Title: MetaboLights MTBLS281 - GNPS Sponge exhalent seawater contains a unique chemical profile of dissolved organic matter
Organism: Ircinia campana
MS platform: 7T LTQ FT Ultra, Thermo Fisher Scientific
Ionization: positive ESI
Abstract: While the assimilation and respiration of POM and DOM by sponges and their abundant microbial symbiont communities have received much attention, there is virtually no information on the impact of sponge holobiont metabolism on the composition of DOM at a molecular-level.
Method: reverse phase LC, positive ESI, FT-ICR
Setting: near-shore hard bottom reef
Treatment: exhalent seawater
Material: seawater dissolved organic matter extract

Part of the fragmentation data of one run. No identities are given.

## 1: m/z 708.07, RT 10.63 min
mz        Rel. Int.
609.279   5
621.427   4
635.258   5
645.047   5
645.977   8
647.096   5
653.142   6
658.392   5
662.223   6
663.275   20
664.254   24
665.271   4
671.318   10
672.197   13
680.177   6
689.161   57
690.194   100
691.035   13
698.699   6
699.267   5

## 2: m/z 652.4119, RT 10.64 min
mz        Rel. Int.
591.315   4
608.268   8
616.097   5
617.037   5
634.240   38
635.263   100

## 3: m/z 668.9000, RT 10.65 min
mz        Rel. Int.
537.213   5
551.593   4
565.189   5
587.945   8
597.341   5
606.205   5
607.187   13
615.133   6
621.910   7
622.918   4
623.573   5
624.271   19
625.126   29
632.214   8
633.202   18
636.964   6
650.165   100
651.218   100
652.101   6
659.542   11
660.227   6

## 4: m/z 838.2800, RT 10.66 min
mz        Rel. Int.
292.315   6
619.076   6
650.460   8
672.544   9
704.270   8
758.824   8
776.217   26
780.454   10
784.777   9
788.035   21
792.202   15
793.507   12
794.166   49
797.218   8
802.090   8
802.639   7
806.730   7
813.322   7
819.461   28
820.206   100
823.235   10
828.438   11

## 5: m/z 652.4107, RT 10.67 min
mz        Rel. Int.
609.234   7
617.053   7
618.137   4
635.222   97
636.219   100

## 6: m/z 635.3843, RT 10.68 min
mz        Rel. Int.
265.130   7
309.017   8
371.252   5
397.079   5
547.103   9
573.104   14
574.137   5
581.278   4
586.071   4
591.253   23
592.282   10
599.348   10
600.393   7
603.213   6
617.154   100
618.107   39
619.225   4

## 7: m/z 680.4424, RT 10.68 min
mz        Rel. Int.
265.074   7
308.998   11
397.219   7
441.331   5
591.224   8
618.216   11
626.284   4
634.324   5
635.262   100
636.277   12
637.437   9
644.188   13
648.295   5
657.664   4
662.180   92
662.829   7
663.338   18
671.041   9

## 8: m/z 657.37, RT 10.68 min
mz        Rel. Int.
498.349   4
530.066   5
577.311   5
595.223   16
597.409   5
603.215   7
604.339   9
611.329   4
612.206   6
613.262   32
614.156   11
621.065   18
622.161   10
625.040   4
627.478   7
629.229   6
639.050   100
640.056   53
647.705   7
648.402   5

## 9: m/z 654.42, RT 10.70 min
mz        Rel. Int.
592.232   5
610.245   8
618.132   6
619.137   6
636.049   53
637.160   100
637.698   4

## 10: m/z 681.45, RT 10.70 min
mz        Rel. Int.
309.087   6
441.173   4
485.219   4
552.768   5
553.325   4
591.164   6
602.244   5
619.305   7
634.561   5
635.173   100
636.219   49
637.226   16
645.018   12
649.139   4
653.770   5
663.137   73
664.132   25
672.384   6

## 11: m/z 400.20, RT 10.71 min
mz        Rel. Int.
266.059   7
320.170   13
338.211   46
346.189   4
356.166   19
364.102   25
365.037   6
382.113   100
383.045   12

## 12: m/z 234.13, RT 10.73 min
mz        Rel. Int.
188.017   6
192.125   5
206.037   5
215.945   35
217.077   100

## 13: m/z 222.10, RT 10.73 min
mz        Rel. Int.
87.950    20
98.029    5
102.029   5
116.022   21
129.940   31
143.993   8
146.971   4
148.015   100
162.055   6
176.095   7
179.987   14
194.012   5
204.011   96
205.233   4

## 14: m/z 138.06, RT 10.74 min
mz        Rel. Int.
68.912    11
94.966    12
95.891    100
108.007   5
110.084   42
119.964   56
121.031   22
126.139   14

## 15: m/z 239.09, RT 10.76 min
mz        Rel. Int.
133.026   7
179.061   7
181.035   4
193.001   21
195.047   8
196.165   5
197.109   7
203.081   9
207.172   7
211.147   11
220.084   4
221.090   100
222.021   8

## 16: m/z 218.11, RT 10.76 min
mz        Rel. Int.
110.937   11
111.967   9
154.945   48
155.992   100
167.948   13
173.034   24
174.048   69
186.067   9
190.089   4
199.063   14
199.951   71

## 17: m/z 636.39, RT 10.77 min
mz        Rel. Int.
574.018   4
592.219   20
600.115   12
600.965   12
617.734   11
618.241   100
619.088   30
626.690   8
627.297   7

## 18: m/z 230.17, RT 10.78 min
mz        Rel. Int.
174.146   20
184.137   8
186.024   10
187.048   7
188.095   11
202.135   27
207.117   5
211.970   100
213.037   63
215.248   7

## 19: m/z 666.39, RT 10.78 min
mz        Rel. Int.
484.333   4
563.345   5
567.315   5
585.360   4
585.972   7
603.567   5
604.152   8
605.084   6
620.307   9
622.217   27
623.324   10
630.224   22
631.006   26
634.266   6
635.005   8
648.128   100
649.216   91
657.663   4

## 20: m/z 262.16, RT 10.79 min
mz        Rel. Int.
190.116   4
192.030   7
200.176   4
202.225   14
203.173   4
203.958   4
216.053   28
217.188   7
218.096   10
219.081   9
220.067   43
227.059   6
229.916   6
234.172   15
244.061   100
245.058   21

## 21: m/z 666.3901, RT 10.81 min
mz        Rel. Int.
604.831   5
605.491   4
606.416   4
621.172   5
623.211   24
624.269   6
631.001   20
632.034   13
634.974   6
638.948   7
649.085   100
649.630   24
650.262   70
658.711   5

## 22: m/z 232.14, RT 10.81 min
mz        Rel. Int.
174.017   20
200.074   5
204.119   4
214.099   25
214.952   100

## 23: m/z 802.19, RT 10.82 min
mz        Rel. Int.
377.312   5
590.694   5
639.368   5
668.694   4
674.528   4
704.533   8
724.379   4
740.144   18
748.074   12
752.570   7
757.261   4
758.065   37
765.063   8
765.619   6
766.290   11
766.863   6
770.074   9
772.219   7
775.285   8
783.250   11
784.007   100
785.117   13

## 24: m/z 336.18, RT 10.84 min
mz        Rel. Int.
118.920   8
268.063   5
272.132   5
274.138   11
276.166   21
290.168   25
291.024   7
292.195   18
294.068   28
300.139   10
301.126   5
304.016   7
308.057   7
309.091   4
318.125   100
319.075   18
326.726   5

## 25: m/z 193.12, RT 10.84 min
mz        Rel. Int.
133.005   24
134.967   21
137.099   6
147.003   8
149.037   4
150.998   21
151.862   7
165.013   13
174.991   100
176.083   4
193.122   27

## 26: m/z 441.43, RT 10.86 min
mz        Rel. Int.
370.105   4
380.182   5
380.971   5
382.263   4
387.118   5
395.140   14
396.261   6
397.070   13
398.060   13
405.381   18
406.101   6
409.116   8
413.217   10
423.112   100
424.105   51
425.007   4
432.365   11

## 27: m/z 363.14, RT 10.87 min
mz        Rel. Int.
206.071   11
275.218   4
299.115   8
301.220   5
303.143   5
316.177   18
317.186   25
318.203   13
319.095   10
327.054   15
328.056   6
330.275   4
331.093   9
334.109   10
344.213   46
345.104   100
346.115   21

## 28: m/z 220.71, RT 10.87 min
mz        Rel. Int.
133.936   4
150.024   7
151.092   7
159.929   7
160.918   10
164.132   5
175.051   10
176.034   9
176.981   17
178.050   26
179.018   15
188.135   4
191.043   13
192.080   13
193.125   14
202.009   100
203.021   75
204.162   9

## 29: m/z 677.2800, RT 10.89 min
mz        Rel. Int.
506.297   8
507.345   4
551.228   6
589.104   7
605.320   4
612.781   5
614.354   5
615.406   10
618.330   4
624.009   6
631.426   6
632.226   6
633.313   28
640.206   5
641.087   69
642.328   10
646.579   9
658.363   51
659.143   100
660.261   32
667.259   5
668.452   5

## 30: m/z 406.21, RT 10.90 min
mz        Rel. Int.
308.120   15
342.045   6
344.164   10
346.198   6
352.208   4
360.201   11
362.150   12
370.159   13
374.199   5
376.150   26
378.100   5
388.115   100
388.939   27

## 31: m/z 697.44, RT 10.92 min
mz        Rel. Int.
636.141   4
653.137   14
661.079   10
662.091   6
679.088   48
680.101   100

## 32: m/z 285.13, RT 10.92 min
mz        Rel. Int.
167.031   4
223.997   4
225.150   5
239.084   9
241.061   8
243.105   4
249.040   13
257.155   13
266.105   10
267.078   100
268.085   8

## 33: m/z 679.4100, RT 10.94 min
mz        Rel. Int.
309.243   7
506.087   4
615.141   4
617.109   18
635.080   22
636.033   10
643.045   15
647.008   4
656.724   4
660.450   11
661.191   100
662.285   26
669.793   7

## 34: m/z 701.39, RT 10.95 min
mz        Rel. Int.
560.075   5
572.196   4
593.036   4
639.098   7
641.933   5
647.671   5
655.187   7
657.127   27
658.184   4
665.320   21
665.986   10
669.195   10
670.785   14
677.753   5
679.863   6
683.141   100
684.166   27

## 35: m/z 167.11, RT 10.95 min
mz        Rel. Int.
94.990    7
98.891    15
106.902   28
108.906   54
120.964   9
123.061   6
124.974   43
131.039   7
137.038   7
139.025   12
148.958   100

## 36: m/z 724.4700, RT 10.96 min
mz        Rel. Int.
309.121   5
352.995   8
397.127   5
441.153   7
591.192   6
635.232   6
642.520   6
644.163   5
662.284   11
670.183   6
679.200   100
680.239   9
681.139   9
688.091   14
689.147   11
692.171   4
706.096   65
706.908   21
707.560   9
715.410   5

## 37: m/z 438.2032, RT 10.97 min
mz        Rel. Int.
242.084   4
260.170   8
340.199   21
376.260   100
377.223   12
394.184   5
420.157   17
421.103   5

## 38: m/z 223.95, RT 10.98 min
mz        Rel. Int.
122.970   5
128.005   21
130.053   14
148.038   11
148.999   19
149.998   12
163.075   7
164.081   6
164.981   16
166.071   6
177.076   13
178.069   11
178.996   7
181.067   12
182.166   8
182.907   10
187.172   5
195.059   10
195.943   16
205.019   95
205.989   100
207.159   17

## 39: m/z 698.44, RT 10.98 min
mz        Rel. Int.
636.255   8
637.245   5
638.203   6
645.161   4
653.349   4
654.211   21
655.187   7
661.959   4
662.681   16
663.537   8
666.123   9
666.956   6
670.316   6
670.996   5
680.221   68
681.197   100

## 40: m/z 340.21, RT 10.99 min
mz        Rel. Int.
132.925   11
177.064   16
199.092   31
221.002   20
243.097   17
265.006   5
280.100   8
287.037   4
294.108   14
295.096   36
296.145   12
296.747   4
304.077   9
305.123   6
312.190   4
318.104   6
322.087   100
322.964   26

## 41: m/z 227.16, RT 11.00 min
mz        Rel. Int.
109.007   5
127.039   13
167.034   6
180.931   7
182.989   4
185.059   6
191.151   9
199.059   13
209.092   100
213.093   6

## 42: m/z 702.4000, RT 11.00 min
mz        Rel. Int.
494.469   4
612.719   7
621.933   4
630.330   5
640.281   9
648.030   8
656.218   6
657.258   6
658.237   13
666.154   22
667.037   7
670.179   7
683.424   10
684.158   100
685.087   30

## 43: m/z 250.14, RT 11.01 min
mz        Rel. Int.
138.038   39
162.018   4
190.177   9
204.090   13
205.128   4
206.035   64
206.966   4
207.834   4
214.054   5
222.040   8
232.118   100
233.028   11

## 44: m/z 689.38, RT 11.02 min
mz        Rel. Int.
561.595   4
593.055   4
609.178   5
614.927   5
635.361   5
644.038   9
645.232   10
646.092   4
653.120   26
654.319   5
657.097   6
671.161   100
672.352   21
679.741   6
680.669   4

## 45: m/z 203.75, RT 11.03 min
mz        Rel. Int.
126.032   59
130.123   5
134.918   5
143.981   8
144.883   5
149.050   5
157.080   4
159.028   5
160.070   13
160.833   8
162.086   11
168.053   15
174.900   29
176.197   11
185.030   44
185.972   100
187.065   6
188.943   20

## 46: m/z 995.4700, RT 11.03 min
mz        Rel. Int.
478.921   9
487.022   10
537.240   7
545.055   7
570.055   12
722.110   18
761.541   16
762.788   21
812.640   10
831.409   8
869.479   10
879.070   7
913.483   20
933.432   26
934.522   7
942.832   16
951.203   61
958.807   16
959.419   9
965.448   8
977.173   100
978.234   12

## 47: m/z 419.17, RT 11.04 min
mz        Rel. Int.
357.184   6
359.246   4
373.191   12
374.322   7
375.146   11
383.105   9
387.197   4
400.204   10
401.083   100
402.200   15

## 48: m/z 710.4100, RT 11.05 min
mz        Rel. Int.
220.978   4
630.138   5
637.957   5
648.227   13
650.321   5
666.145   10
667.320   5
674.134   18
675.159   14
678.078   10
682.664   5
688.041   4
692.060   95
692.626   26
693.215   100

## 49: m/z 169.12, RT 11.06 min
mz        Rel. Int.
97.009    4
99.049    5
109.031   15
110.914   13
122.988   34
125.968   5
126.927   33
140.925   6
151.013   100
152.014   12

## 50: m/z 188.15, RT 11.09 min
mz        Rel. Int.
83.899    7
110.129   5
111.099   4
112.086   4
126.025   28
128.089   17
137.968   6
142.044   25
143.988   9
146.033   29
151.875   7
155.967   19
160.161   38
169.935   100
171.059   95
173.095   9

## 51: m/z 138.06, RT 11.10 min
mz        Rel. Int.
80.886    6
82.097    19
93.910    6
95.933    100
96.910    33
109.881   39
119.866   48
121.061   14

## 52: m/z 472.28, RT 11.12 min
mz        Rel. Int.
393.083   5
409.180   5
426.290   6
427.204   4
428.042   10
436.178   14
437.005   12
440.174   6
453.696   27
454.270   76
455.131   100
463.008   9

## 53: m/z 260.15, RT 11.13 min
mz        Rel. Int.
156.099   40
182.963   13
200.007   5
214.033   8
215.141   9
216.101   6
218.130   17
232.164   6
242.054   36
242.969   100

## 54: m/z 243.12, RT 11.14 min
mz        Rel. Int.
183.001   100
198.174   7
199.055   6
207.192   6
215.087   21
225.011   78
225.946   6

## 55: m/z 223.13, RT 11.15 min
mz        Rel. Int.
117.032   6
130.098   6
148.174   9
149.010   17
163.055   11
165.100   7
176.963   21
178.979   10
180.941   21
187.092   4
194.980   13
204.087   6
205.065   100
205.997   10

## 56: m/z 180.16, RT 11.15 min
mz        Rel. Int.
120.093   5
134.075   12
134.902   5
138.085   18
151.880   14
162.022   100
163.012   40

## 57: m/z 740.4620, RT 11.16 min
mz        Rel. Int.
696.234   5
704.150   7
722.330   35
723.212   100

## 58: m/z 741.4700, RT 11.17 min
mz        Rel. Int.
680.230   4
697.027   12
705.155   7
706.225   8
723.165   64
724.121   100

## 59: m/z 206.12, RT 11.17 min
mz        Rel. Int.
150.107   5
160.165   10
161.999   17
163.106   6
164.185   15
178.000   22
187.966   100
189.187   8

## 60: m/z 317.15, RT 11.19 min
mz        Rel. Int.
213.066   5
228.914   5
243.148   19
245.085   14
253.086   6
257.195   16
258.106   7
271.100   20
271.981   5
273.038   13
274.931   7
281.075   8
289.199   6
299.089   100
299.990   11
301.144   8
302.111   69
303.135   9
